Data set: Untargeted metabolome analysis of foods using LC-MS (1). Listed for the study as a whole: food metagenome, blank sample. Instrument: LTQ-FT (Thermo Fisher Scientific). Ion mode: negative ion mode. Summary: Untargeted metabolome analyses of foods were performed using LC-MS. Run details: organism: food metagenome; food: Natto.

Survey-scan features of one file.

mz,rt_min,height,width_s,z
401.130,11.73,6.1e5,20,1
403.147,12.60,6.1e5,11,1
655.342,12.78,7.1e5,12,1
721.288,12.78,3.4e5,12,1
494.273,12.95,5.7e5,10,1
715.290,13.29,4.5e5,8,1
461.189,13.29,3.2e5,9,1
258.146,13.36,3.4e5,7,1
259.130,13.41,3.3e5,6,1
292.104,13.46,4.0e5,14,1
632.204,13.94,3.7e5,21,1
573.289,14.30,3.8e5,67,-
690.209,15.22,7.4e5,72,-
549.167,15.22,4.5e5,283,-
258.146,18.80,5.3e5,7,1
502.216,18.82,3.4e5,6,1
259.130,18.95,4.3e5,8,1
475.205,18.98,6.9e5,8,1
292.104,19.06,7.6e5,5,1
585.215,19.12,8.7e5,7,1
655.306,19.33,4.1e5,17,1
565.176,19.46,2.5e6,12,1
611.181,19.46,1.7e6,12,1
282.084,19.46,1.1e6,13,-
848.268,19.46,8.7e5,12,1
1131.361,19.46,5.9e5,10,1
1116.351,19.49,5.2e5,10,1
550.165,19.53,1.4e6,13,1
833.256,19.53,7.9e5,10,1
596.171,19.53,5.3e5,13,1
752.225,19.53,5.2e5,13,1
818.246,19.56,6.1e5,11,1
267.074,19.56,5.9e5,15,1
737.214,19.56,4.3e5,13,1
535.154,19.60,5.0e5,13,1
416.215,20.40,1.0e6,20,1
623.315,20.95,2.9e6,22,1
924.480,20.98,6.6e5,30,1
655.305,21.27,6.0e5,22,1
735.379,22.05,3.2e5,19,1
